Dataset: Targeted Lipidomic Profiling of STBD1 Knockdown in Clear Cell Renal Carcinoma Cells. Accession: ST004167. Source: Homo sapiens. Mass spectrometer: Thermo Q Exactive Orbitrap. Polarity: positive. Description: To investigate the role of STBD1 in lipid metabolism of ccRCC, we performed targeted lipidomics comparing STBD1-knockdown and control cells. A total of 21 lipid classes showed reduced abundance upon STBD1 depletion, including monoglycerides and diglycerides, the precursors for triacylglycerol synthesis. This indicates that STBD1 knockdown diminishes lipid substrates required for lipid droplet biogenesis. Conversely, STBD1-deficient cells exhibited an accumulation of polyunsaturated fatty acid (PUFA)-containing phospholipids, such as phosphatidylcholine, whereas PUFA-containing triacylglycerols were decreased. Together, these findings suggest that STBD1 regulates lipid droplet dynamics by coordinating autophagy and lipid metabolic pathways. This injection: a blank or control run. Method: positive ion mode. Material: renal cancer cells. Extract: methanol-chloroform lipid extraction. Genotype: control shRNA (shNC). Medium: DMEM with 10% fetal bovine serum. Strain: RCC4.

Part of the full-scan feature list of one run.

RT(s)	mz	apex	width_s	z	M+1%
524	452.394	6.5e4	27	-	-
524	281.247	4.3e4	29	-	-
524	621.311	4.0e4	7	-	-
524	408.368	3.6e4	8	-	-
524	246.243	3.3e4	18	-	-
524	220.934	2.9e4	10	-	-
525	788.516	2.0e5	6	1	53
525	512.504	1.7e5	11	-	-
527	712.525	1.9e5	8	1	57
530	833.553	4.4e5	22	-	-
530	1527.198	3.2e5	11	-	-
530	793.559	2.4e5	9	-	-
532	1537.192	4.3e5	8	1	75
532	811.665	2.7e5	19	1	54
532	860.617	2.4e5	11	-	-
532	395.405	2.3e5	12	-	-
532	1185.894	1.7e5	12	-	-
532	1168.386	1.5e5	9	-	-
533	1499.176	3.5e5	6	-	-
533	770.510	3.4e5	9	-	-
533	1305.130	3.2e5	9	-	-
533	1149.386	2.9e5	8	-	-
533	1151.395	2.7e5	11	-	-
533	861.617	2.2e5	11	-	-
533	1180.879	1.7e5	14	2	139
533	295.226	1.6e5	11	-	-
536	612.592	4.4e5	6	-	-
538	796.526	1.7e5	8	-	-
539	860.574	2.6e5	23	-	-
539	655.567	2.6e5	6	-	-
539	834.557	1.9e5	11	1	75
539	842.575	1.6e5	8	-	-
539	889.578	1.5e5	6	-	-
541	911.568	2.8e5	8	1	51
541	424.451	8.0e4	6	-	-
541	424.363	6.8e4	28	-	-
541	818.509	5.1e4	10	-	-
541	314.269	4.6e4	28	-	-
541	280.235	3.8e4	15	-	-
543	822.601	1.9e5	10	1	62
543	781.646	1.8e5	6	-	-
543	862.552	1.2e5	11	1	52
543	738.540	1.1e5	14	1	37
543	736.528	9.7e4	8	-	-
543	900.569	8.9e4	10	-	-
543	760.629	6.4e4	10	1	55
543	838.567	4.5e4	11	-	-
544	579.535	3.2e5	8	1	35
544	788.519	2.9e5	7	1	40
544	810.504	1.4e5	5	-	-
544	852.526	5.8e4	6	-	-
544	255.231	5.1e4	24	-	-
544	537.166	5.0e4	11	-	-
544	228.232	4.5e4	21	-	-
544	648.497	4.1e4	6	-	-
546	681.582	1.1e5	5	-	-
546	617.551	6.6e4	6	-	-
546	228.105	2.9e4	21	-	-
546	712.523	2.7e4	10	-	-
546	363.310	2.5e4	21	-	-
547	736.570	4.1e5	6	1	55
547	790.806	8.5e4	26	-	-
547	771.601	7.0e4	11	-	-
547	696.577	4.5e4	6	-	-
547	270.242	3.3e4	21	-	-
547	483.409	3.2e4	21	-	-
547	1489.174	3.0e4	6	-	-
549	742.574	3.7e5	15	1	41
549	755.531	2.8e5	7	1	59
549	406.329	2.2e5	24	-	-
549	570.547	2.2e5	8	1	35
549	710.560	2.1e5	8	-	-
549	352.108	1.0e5	29	-	-
549	1508.139	6.9e4	7	-	-
549	239.149	4.1e4	26	-	-
549	512.504	4.0e4	16	-	-
549	527.435	3.4e4	19	-	-
549	281.247	3.3e4	23	-	-
549	731.715	2.6e4	18	-	-
549	341.269	2.4e4	8	-	-
551	719.606	1.2e5	10	1	46
551	764.556	8.9e4	18	1	60
551	977.532	7.7e4	10	1	60
551	741.590	6.3e4	8	-	-
551	294.951	4.8e4	21	-	-
551	459.249	4.0e4	21	-	-
551	884.576	3.9e4	15	-	-
551	728.519	3.9e4	18	-	-
551	243.122	3.0e4	21	-	-
552	909.545	3.6e5	10	1	49
552	704.523	1.1e5	10	1	51
552	903.531	6.2e4	10	-	-
552	556.443	5.0e4	24	-	-
552	789.612	3.5e4	10	-	-
552	488.301	2.9e4	16	-	-
552	644.494	2.5e4	16	-	-
552	327.201	2.5e4	10	-	-
552	265.003	2.4e4	13	-	-
552	328.256	2.1e4	13	-	-
552	344.228	2.0e4	16	-	-
554	768.493	3.6e5	10	1	44
554	674.512	3.1e5	10	1	42
554	820.583	1.8e5	15	1	51
554	583.509	1.2e5	8	1	20
554	597.630	1.1e5	7	1	31
554	842.605	1.1e5	13	-	-
554	767.629	9.7e4	11	1	38
554	836.480	8.0e4	11	1	47
554	1521.101	7.6e4	7	-	-
554	484.283	6.3e4	8	-	-
554	502.293	6.2e4	8	-	-
554	696.494	5.3e4	8	-	-
554	825.647	5.0e4	6	-	-
554	364.261	4.9e4	8	-	-
554	1045.520	4.8e4	10	-	-
554	762.478	4.6e4	7	-	-
554	361.273	4.3e4	6	-	-
554	826.452	3.1e4	10	-	-
554	795.655	2.8e4	7	-	-
554	440.216	2.3e4	15	-	-
555	820.622	3.5e5	10	1	56
555	476.329	2.3e5	6	-	-
555	538.593	1.3e5	6	1	43
555	643.567	1.3e5	6	-	-
555	925.577	7.6e4	10	-	-
555	840.580	6.1e4	21	1	64
555	924.571	6.1e4	10	-	-
555	428.385	5.7e4	18	-	-
555	555.591	5.3e4	26	-	-
555	338.092	4.8e4	24	-	-
555	904.467	4.1e4	10	-	-
555	600.469	3.4e4	20	-	-
555	311.258	3.2e4	24	-	-
555	263.237	3.2e4	19	-	-
555	237.221	2.9e4	21	-	-
557	794.509	3.3e5	8	1	44
557	912.639	2.6e5	6	1	53
557	860.614	2.2e5	13	1	51
557	522.598	1.4e5	8	-	-
557	890.656	1.2e5	6	-	-
557	862.496	7.8e4	8	-	-
557	872.557	7.4e4	13	1	51
557	384.347	7.3e4	28	-	-
557	407.333	5.6e4	26	-	-
557	609.524	5.5e4	8	-	-
557	790.536	4.6e4	8	-	-
557	350.266	4.4e4	21	-	-
557	474.285	4.3e4	20	-	-
557	930.484	3.8e4	13	-	-
557	516.333	3.4e4	20	-	-
557	215.128	3.2e4	21	-	-
557	856.478	2.8e4	6	-	-
557	358.368	2.6e4	11	-	-
559	730.539	3.0e5	10	1	43
559	533.564	1.8e5	7	-	-
559	554.552	1.4e5	6	-	-
559	752.520	4.8e4	7	-	-
559	425.197	4.2e4	24	-	-
559	250.178	3.8e4	23	-	-
559	851.665	2.8e4	8	-	-
559	853.469	2.3e4	6	-	-
559	272.969	2.0e4	8	-	-
560	776.559	3.6e5	8	1	51
560	767.576	2.6e5	11	-	-
560	592.567	1.6e5	6	1	45
560	908.622	9.0e4	16	1	72
560	290.269	7.9e4	31	-	-
560	288.922	7.5e4	24	-	-
560	468.478	6.7e4	6	-	-
560	437.194	6.2e4	23	-	-
560	874.573	5.9e4	6	-	-
560	226.951	5.9e4	15	-	-
560	413.266	4.3e4	26	-	-
562	913.578	1.4e5	8	1	45
562	891.597	1.1e5	10	1	58
562	926.586	8.7e4	8	1	76
562	935.561	6.8e4	8	-	-
562	780.588	3.8e4	15	-	-
562	220.934	2.6e4	6	-	-
564	814.511	2.0e5	6	-	-
564	255.195	5.0e4	24	-	-
565	884.614	3.8e5	8	-	-
565	840.527	3.4e5	23	1	73
565	704.558	1.8e5	9	-	-
565	1000.563	1.4e5	6	1	76
565	770.564	1.3e5	6	-	-
565	707.491	7.6e4	6	-	-
565	839.627	7.4e4	10	-	-
567	1516.131	3.5e5	9	1	82
567	770.060	2.8e5	11	-	-
567	1149.350	1.8e5	11	2	141
567	834.524	1.2e5	6	-	-
567	703.575	8.5e4	17	-	-
567	452.395	8.0e4	27	-	-
568	1572.119	3.4e5	6	1	53
568	818.639	2.9e5	9	-	-
568	730.574	2.4e5	9	1	41
568	918.541	1.6e5	23	-	-
568	1514.200	1.2e5	8	-	-
570	1542.649	3.1e5	6	-	-
570	761.496	2.3e5	9	-	-
570	1550.136	2.1e5	5	-	-
570	761.680	2.0e5	9	-	-
570	1611.135	1.4e5	6	-	-
570	757.625	1.2e5	11	-	-
571	1552.135	2.6e5	6	-	-
571	1555.657	2.1e5	6	2	116
571	778.572	1.7e5	9	-	-
571	1512.130	1.1e5	9	-	-
571	277.216	9.3e4	11	-	-
571	223.169	7.8e4	14	-	-
571	253.216	7.5e4	25	-	-
573	844.539	1.6e5	12	-	-
573	1204.846	1.4e5	8	-	-
573	256.263	8.6e4	70	-	-
573	341.232	8.3e4	17	-	-
573	496.421	7.5e4	45	-	-
574	1188.372	4.2e5	8	2	119
574	1347.098	3.0e5	6	-	-
574	867.544	2.9e5	19	1	60
574	824.616	1.3e5	15	-	-
574	409.402	1.3e5	8	-	-
574	735.791	9.5e4	6	-	-
576	1594.178	4.3e5	9	1	110
576	631.567	3.9e5	8	1	36
576	551.587	2.5e5	6	-	-
576	1597.190	1.5e5	6	-	-
576	738.543	1.4e5	9	-	-
576	1201.379	1.2e5	8	2	172
577	772.525	3.4e5	8	1	39
577	809.085	3.1e5	14	-	-
577	776.559	2.4e5	8	-	-
577	702.541	1.2e5	9	-	-
577	885.620	7.4e4	8	-	-
579	866.542	3.0e5	14	-	-
579	692.523	2.7e5	8	1	47
579	893.560	2.2e5	13	1	54
581	792.592	2.2e5	13	-	-
581	834.523	9.7e4	11	-	-
581	384.347	6.9e4	8	-	-
581	283.227	6.6e4	41	-	-
582	710.593	2.1e5	7	1	65
582	820.583	1.7e5	17	1	66
582	520.582	1.5e5	6	-	-
582	1536.181	1.4e5	7	-	-
582	619.566	7.5e4	8	-	-
582	1538.182	5.8e4	6	-	-
584	586.518	2.9e5	7	-	-
584	820.646	2.0e5	8	1	47
584	748.529	1.3e5	17	-	-
584	546.525	1.3e5	7	-	-
584	554.587	1.2e5	63	-	-
584	548.540	1.0e5	6	-	-
584	838.558	4.9e4	7	-	-
584	437.194	4.3e4	7	-	-
585	818.606	3.7e5	14	1	60
585	762.502	3.0e5	8	1	38
585	842.628	1.4e5	10	1	56
585	840.588	9.4e4	6	-	-
585	902.586	5.9e4	7	-	-
587	577.519	3.1e5	9	1	44
587	758.606	1.6e5	24	1	42
587	1548.096	1.4e5	12	1	92
587	756.606	1.4e5	8	-	-
587	688.527	1.1e5	14	-	-
589	452.395	1.0e5	12	-	-
589	286.237	9.4e4	36	-	-
589	241.180	6.4e4	40	-	-
589	330.263	4.7e4	17	-	-
590	627.536	2.2e5	8	-	-
590	1441.897	2.1e5	5	-	-
590	781.572	1.4e5	5	-	-
590	848.506	1.3e5	6	-	-
590	512.416	8.1e4	43	-	-
590	355.284	7.9e4	29	-	-
590	265.216	7.4e4	12	-	-
590	283.175	6.5e4	11	-	-
592	400.398	4.4e5	11	2	68
592	638.609	2.8e5	6	1	26
592	816.551	1.9e5	6	-	-
592	799.788	1.6e5	9	-	-
592	1534.082	1.6e5	8	-	-
592	1489.104	1.6e5	6	-	-
592	1440.895	1.4e5	6	-	-
592	1513.100	1.4e5	6	-	-
592	1462.877	1.3e5	6	-	-
592	782.509	9.0e4	9	-	-
592	416.215	8.3e4	396	-	-
592	845.676	7.5e4	8	-	-
592	1552.129	7.0e4	12	-	-
592	880.505	6.8e4	9	-	-
593	1510.084	1.7e5	8	-	-
593	1574.110	1.2e5	11	1	81
593	630.619	1.0e5	9	-	-
593	1532.068	8.4e4	9	1	114
593	339.289	5.8e4	20	-	-
593	394.353	5.1e4	16	-	-
595	1263.831	3.6e5	6	1	60
595	1285.815	2.8e5	6	1	67
595	562.455	2.5e5	9	2	86
595	856.506	1.9e5	16	1	55
595	925.498	5.4e4	6	-	-
596	1260.800	6.0e4	5	-	-
596	850.633	3.5e4	6	-	-
596	888.648	2.9e4	11	-	-
596	918.541	2.7e4	6	-	-
598	842.603	2.3e5	13	1	52
598	537.536	2.1e5	8	1	35
598	1237.816	1.4e5	6	1	62
598	1224.965	1.3e5	6	1	76
598	559.518	9.5e4	6	-	-
598	584.574	9.1e4	6	-	-
598	884.614	4.0e4	11	-	-
598	878.577	3.2e4	10	-	-
600	764.637	2.6e5	10	1	51
600	578.491	1.7e5	8	-	-
600	750.590	8.2e4	10	-	-
600	454.923	8.1e4	6	2	37
600	808.548	2.8e4	10	-	-
600	362.926	2.7e4	24	-	-
600	281.211	2.5e4	27	-	-
600	254.248	2.2e4	21	-	-
600	311.258	2.1e4	24	-	-
601	804.578	5.5e4	18	-	-
601	612.574	5.4e4	6	-	-
601	791.810	4.1e4	11	-	-
601	868.544	3.3e4	11	-	-
601	438.197	2.9e4	22	-	-
601	278.893	2.9e4	25	-	-
601	716.557	2.6e4	18	-	-
601	344.228	2.4e4	24	-	-
601	285.242	2.3e4	10	-	-
601	536.576	2.1e4	11	-	-
601	258.279	1.8e4	13	-	-
603	820.523	3.6e5	8	1	49
603	490.498	4.5e4	6	-	-
603	246.243	4.0e4	35	-	-
603	270.243	3.7e4	13	-	-
603	635.541	3.6e4	6	-	-
603	243.123	3.2e4	41	-	-
603	432.239	2.8e4	38	-	-
603	279.093	2.7e4	16	-	-
603	269.175	2.4e4	21	-	-
604	767.577	3.6e5	14	-	-
604	754.728	1.5e5	11	1	54
604	860.615	1.0e5	16	-	-
604	902.587	9.8e4	13	1	40
604	888.511	9.1e4	10	1	56
604	812.553	9.0e4	18	-	-
604	834.560	7.0e4	11	1	45
604	815.627	5.7e4	10	-	-
604	878.481	4.7e4	6	-	-
604	781.644	2.9e4	8	-	-
604	1024.486	2.7e4	6	-	-
604	271.190	2.4e4	35	-	-
604	760.623	2.3e4	10	-	-
604	356.909	2.1e4	13	-	-
604	749.530	2.0e4	10	-	-
606	726.543	1.9e5	10	1	57
606	640.624	1.8e5	6	-	-
606	864.571	1.5e5	13	1	60
606	421.401	1.3e5	6	-	-
606	816.586	8.1e4	14	1	50
606	605.635	7.7e4	7	-	-
606	854.542	4.8e4	18	1	55
606	881.561	4.2e4	13	-	-
606	422.303	2.2e4	25	-	-
606	292.227	2.2e4	10	-	-
606	892.558	2.0e4	21	-	-
608	822.598	3.8e5	14	1	59
608	838.633	3.8e5	18	1	55
608	730.620	3.4e5	8	1	37
608	792.589	1.8e5	27	1	50
608	508.582	1.6e5	7	-	-
608	538.593	8.4e4	8	-	-
608	880.556	3.0e4	11	-	-
609	574.518	4.0e5	8	1	37
609	534.525	1.7e5	6	-	-
609	1468.928	1.0e5	8	-	-
609	890.586	9.8e4	11	1	42
609	663.495	9.7e4	8	1	57
609	1490.910	8.5e4	6	-	-
609	861.618	5.7e4	18	-	-
609	838.568	3.7e4	8	-	-
609	932.559	2.2e4	10	-	-
611	607.567	1.1e5	8	1	33
611	915.594	8.7e4	8	1	61
611	715.719	7.7e4	11	1	39
611	893.611	6.3e4	8	1	67
611	828.632	5.7e4	6	-	-
611	679.470	3.8e4	6	-	-
611	720.656	3.1e4	11	-	-
611	870.634	2.9e4	22	-	-
611	255.159	2.4e4	32	-	-
611	343.248	2.1e4	21	-	-
612	633.582	2.5e5	8	1	54
612	540.536	2.3e5	8	1	41
612	562.518	1.9e5	6	-	-
612	810.560	1.2e5	14	1	56
612	758.543	1.2e5	13	1	42
